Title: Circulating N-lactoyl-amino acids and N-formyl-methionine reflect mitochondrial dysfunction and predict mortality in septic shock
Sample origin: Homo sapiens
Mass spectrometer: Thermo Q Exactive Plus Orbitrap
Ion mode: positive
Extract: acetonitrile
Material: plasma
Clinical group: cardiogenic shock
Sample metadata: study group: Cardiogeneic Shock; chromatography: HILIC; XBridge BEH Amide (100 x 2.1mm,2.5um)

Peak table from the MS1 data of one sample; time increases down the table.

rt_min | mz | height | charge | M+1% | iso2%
6.61 | 162.076 | 1.1e5 | - | - | -
6.63 | 157.080 | 7.5e5 | - | - | -
6.63 | 180.088 | 3.9e5 | - | - | -
6.63 | 318.129 | 2.0e5 | - | - | -
6.63 | 204.110 | 1.4e5 | - | - | -
6.63 | 241.129 | 1.3e5 | - | - | -
6.63 | 86.096 | 1.0e5 | - | - | -
6.63 | 168.096 | 4.1e4 | - | - | -
6.65 | 143.081 | 7.7e5 | - | - | -
6.65 | 101.071 | 3.2e5 | - | - | -
6.65 | 86.060 | 2.8e5 | - | - | -
6.65 | 127.050 | 2.1e5 | - | - | -
6.65 | 391.284 | 1.2e5 | - | - | -
6.65 | 73.076 | 1.1e5 | - | - | -
6.67 | 75.947 | 3.7e5 | - | - | -
6.67 | 78.768 | 2.9e5 | - | - | -
6.67 | 158.092 | 2.3e5 | - | - | -
6.67 | 217.082 | 2.2e5 | - | - | -
6.67 | 145.097 | 2.0e5 | - | - | -
6.67 | 75.945 | 1.3e5 | - | - | -
6.67 | 71.060 | 7.9e4 | - | - | -
6.69 | 645.117 | 8.8e5 | 1 | 27 | -
6.69 | 429.012 | 3.1e5 | - | - | -
6.69 | 73.524 | 2.0e5 | - | - | -
6.69 | 203.103 | 1.9e5 | - | - | -
6.69 | 124.037 | 1.7e5 | - | - | -
6.71 | 371.075 | 1.0e6 | - | - | -
6.71 | 665.075 | 7.7e5 | 1 | 22 | -
6.71 | 73.273 | 7.6e5 | - | - | -
6.71 | 166.026 | 6.5e5 | - | - | -
6.71 | 331.547 | 6.5e5 | - | - | -
6.71 | 175.031 | 5.3e5 | - | - | -
6.71 | 146.044 | 4.7e5 | - | - | -
6.71 | 339.035 | 4.6e5 | - | - | -
6.71 | 627.127 | 4.5e5 | - | - | -
6.71 | 77.800 | 4.1e5 | - | - | -
6.71 | 390.082 | 3.2e5 | - | - | -
6.71 | 82.759 | 3.2e5 | - | - | -
6.71 | 74.060 | 3.1e5 | - | - | -
6.71 | 73.399 | 2.4e5 | - | - | -
6.71 | 676.046 | 2.2e5 | - | - | -
6.71 | 176.055 | 2.1e5 | - | - | -
6.71 | 236.089 | 1.7e5 | - | - | -
6.71 | 125.986 | 1.7e5 | - | - | -
6.71 | 70.065 | 1.6e5 | - | - | -
6.71 | 101.047 | 1.3e5 | - | - | -
6.71 | 175.071 | 1.1e5 | - | - | -
6.73 | 73.452 | 9.4e5 | - | - | -
6.73 | 287.054 | 8.4e5 | - | - | -
6.73 | 991.119 | 7.5e5 | 1 | 35 | -
6.73 | 83.060 | 5.2e5 | - | - | -
6.73 | 661.583 | 4.8e5 | - | - | -
6.73 | 498.060 | 4.0e5 | - | - | -
6.73 | 328.081 | 4.0e5 | - | - | -
6.73 | 507.055 | 3.6e5 | - | - | -
6.73 | 376.063 | 3.3e5 | - | - | -
6.73 | 73.563 | 1.5e5 | - | - | -
6.73 | 72.081 | 1.4e5 | - | - | -
6.75 | 349.054 | 8.2e5 | - | - | -
6.75 | 307.114 | 3.6e5 | - | - | -
6.75 | 369.001 | 2.9e5 | - | - | -
6.75 | 293.022 | 2.6e5 | - | - | -
6.75 | 113.071 | 1.9e5 | - | - | -
6.75 | 205.082 | 1.9e5 | - | - | -
6.75 | 85.076 | 1.7e5 | - | - | -
6.75 | 77.799 | 1.4e5 | - | - | -
6.77 | 162.076 | 1.4e5 | - | - | -
6.78 | 683.064 | 3.2e5 | - | - | -
6.80 | 315.055 | 4.6e5 | - | - | -
6.80 | 80.049 | 4.2e5 | - | - | -
6.80 | 393.057 | 2.9e5 | - | - | -
6.80 | 349.017 | 2.5e5 | - | - | -
6.80 | 315.110 | 2.2e5 | - | - | -
6.80 | 975.155 | 1.4e5 | - | - | -
6.80 | 315.115 | 1.0e5 | - | - | -
6.80 | 120.066 | 1.0e5 | - | - | -
6.80 | 315.127 | 6.1e4 | - | - | -
6.80 | 810.599 | 5.4e4 | - | - | -
6.80 | 302.020 | 5.4e4 | - | - | -
6.82 | 315.264 | 1.7e5 | - | - | -
6.82 | 351.159 | 1.6e5 | - | - | -
6.82 | 347.013 | 9.9e4 | - | - | -
6.82 | 351.013 | 9.3e4 | - | - | -
6.82 | 104.107 | 9.0e4 | - | - | -
6.82 | 182.081 | 8.2e4 | - | - | -
6.82 | 705.046 | 7.5e4 | - | - | -
6.82 | 959.186 | 5.6e4 | - | - | -
6.82 | 192.032 | 5.2e4 | - | - | -
6.82 | 523.072 | 5.1e4 | - | - | -
6.82 | 120.011 | 4.8e4 | - | - | -
6.84 | 203.139 | 4.6e5 | 1 | 11 | -
6.84 | 122.081 | 4.2e5 | - | - | -
6.84 | 667.099 | 2.1e5 | 1 | 25 | -
6.84 | 315.013 | 9.0e4 | - | - | -
6.84 | 266.160 | 7.1e4 | - | - | -
6.84 | 315.121 | 4.3e4 | - | - | -
6.86 | 88.076 | 5.0e5 | - | - | -
6.86 | 84.044 | 4.2e5 | - | - | -
6.86 | 127.050 | 1.7e5 | - | - | -
6.86 | 629.153 | 1.7e5 | 1 | 23 | -
6.86 | 403.084 | 1.5e5 | - | - | -
6.86 | 407.213 | 1.2e5 | - | - | -
6.86 | 145.061 | 9.9e4 | - | - | -
6.86 | 174.087 | 6.9e4 | - | - | -
6.86 | 363.224 | 5.3e4 | - | - | -
6.86 | 450.993 | 4.1e4 | - | - | -
6.86 | 189.096 | 4.1e4 | - | - | -
6.86 | 318.060 | 3.8e4 | - | - | -
6.88 | 282.058 | 1.0e6 | 1 | 7 | 8
6.88 | 177.087 | 5.5e5 | 1 | 7 | -
6.88 | 375.008 | 4.4e5 | 1 | 11 | -
6.88 | 118.123 | 4.0e5 | - | - | -
6.88 | 323.181 | 3.5e5 | - | - | -
6.88 | 473.149 | 3.1e5 | - | - | -
6.88 | 157.061 | 2.5e5 | - | - | -
6.88 | 451.203 | 1.8e5 | - | - | -
6.88 | 451.167 | 1.7e5 | - | - | -
6.88 | 329.201 | 1.5e5 | - | - | -
6.88 | 169.061 | 1.5e5 | - | - | -
6.88 | 351.187 | 1.4e5 | - | - | -
6.88 | 396.989 | 1.3e5 | - | - | -
6.88 | 90.055 | 1.2e5 | - | - | -
6.88 | 205.118 | 1.2e5 | - | - | -
6.88 | 148.060 | 1.0e5 | - | - | -
6.88 | 73.076 | 1.0e5 | - | - | -
6.88 | 689.081 | 1.0e5 | - | - | -
6.88 | 215.016 | 9.7e4 | - | - | -
6.88 | 338.065 | 9.1e4 | - | - | -
6.88 | 651.134 | 9.0e4 | - | - | -
6.88 | 346.020 | 8.0e4 | - | - | -
6.88 | 357.208 | 7.9e4 | - | - | -
6.88 | 357.233 | 7.7e4 | - | - | -
6.88 | 409.104 | 7.5e4 | - | - | -
6.88 | 198.037 | 6.1e4 | - | - | -
6.88 | 137.071 | 5.8e4 | - | - | -
6.88 | 981.171 | 5.5e4 | - | - | -
6.88 | 337.050 | 5.1e4 | - | - | -
6.88 | 425.065 | 4.9e4 | - | - | -
6.88 | 332.145 | 4.9e4 | - | - | -
6.88 | 227.064 | 4.8e4 | - | - | -
6.88 | 122.096 | 4.5e4 | - | - | -
6.88 | 412.964 | 4.5e4 | - | - | -
6.88 | 273.049 | 4.4e4 | - | - | -
6.88 | 336.140 | 4.3e4 | - | - | -
6.88 | 367.207 | 3.7e4 | - | - | -
6.90 | 351.212 | 1.3e5 | - | - | -
6.90 | 163.116 | 9.0e4 | - | - | -
6.90 | 419.177 | 6.8e4 | - | - | -
6.90 | 96.068 | 6.1e4 | - | - | -
6.90 | 161.038 | 5.4e4 | - | - | -
6.90 | 173.092 | 3.7e4 | - | - | -
6.94 | 129.102 | 8.2e5 | 1 | 6 | -
6.94 | 114.066 | 3.2e5 | - | - | -
6.94 | 257.074 | 2.8e5 | 1 | 11 | -
6.94 | 342.188 | 2.4e5 | - | - | -
6.94 | 135.096 | 1.5e5 | - | - | -
6.94 | 176.103 | 1.4e5 | - | - | -
6.94 | 450.158 | 8.9e4 | - | - | -
6.94 | 211.069 | 8.9e4 | - | - | -
6.94 | 217.130 | 6.9e4 | - | - | -
6.94 | 188.176 | 6.1e4 | - | - | -
6.94 | 320.034 | 6.0e4 | - | - | -
6.94 | 711.063 | 5.2e4 | - | - | -
6.94 | 673.117 | 4.5e4 | - | - | -
6.94 | 283.159 | 4.3e4 | - | - | -
6.94 | 429.022 | 3.6e4 | - | - | -
6.96 | 114.091 | 5.3e5 | - | - | -
6.96 | 331.147 | 4.5e5 | - | - | -
6.96 | 359.043 | 4.2e5 | 1 | 12 | -
6.96 | 80.050 | 3.9e5 | - | - | -
6.96 | 317.056 | 3.1e5 | - | - | -
6.96 | 74.096 | 2.4e5 | - | - | -
6.96 | 132.077 | 1.9e5 | - | - | -
6.96 | 232.140 | 1.9e5 | - | - | -
6.96 | 317.132 | 1.8e5 | - | - | -
6.96 | 381.025 | 1.6e5 | - | - | -
6.96 | 300.167 | 1.4e5 | - | - | -
6.96 | 350.228 | 1.4e5 | - | - | -
6.96 | 359.124 | 1.3e5 | - | - | -
6.96 | 527.158 | 1.3e5 | - | - | -
6.96 | 353.141 | 1.3e5 | - | - | -
6.96 | 347.017 | 1.1e5 | - | - | -
6.96 | 353.036 | 1.1e5 | - | - | -
6.96 | 277.139 | 9.2e4 | - | - | -
6.96 | 171.090 | 9.0e4 | - | - | -
6.96 | 256.300 | 9.0e4 | - | - | -
6.96 | 253.155 | 8.9e4 | - | - | -
6.96 | 85.040 | 8.7e4 | - | - | -
6.96 | 522.202 | 8.2e4 | - | - | -
6.96 | 356.249 | 6.8e4 | - | - | -
6.96 | 543.131 | 6.2e4 | - | - | -
6.96 | 146.081 | 6.0e4 | - | - | -
6.96 | 478.992 | 6.0e4 | - | - | -
6.96 | 336.008 | 5.9e4 | - | - | -
6.96 | 133.061 | 5.5e4 | - | - | -
6.96 | 403.007 | 5.4e4 | - | - | -
6.96 | 375.018 | 5.3e4 | - | - | -
6.96 | 457.010 | 5.0e4 | - | - | -
6.96 | 281.048 | 4.6e4 | - | - | -
6.96 | 111.075 | 4.5e4 | - | - | -
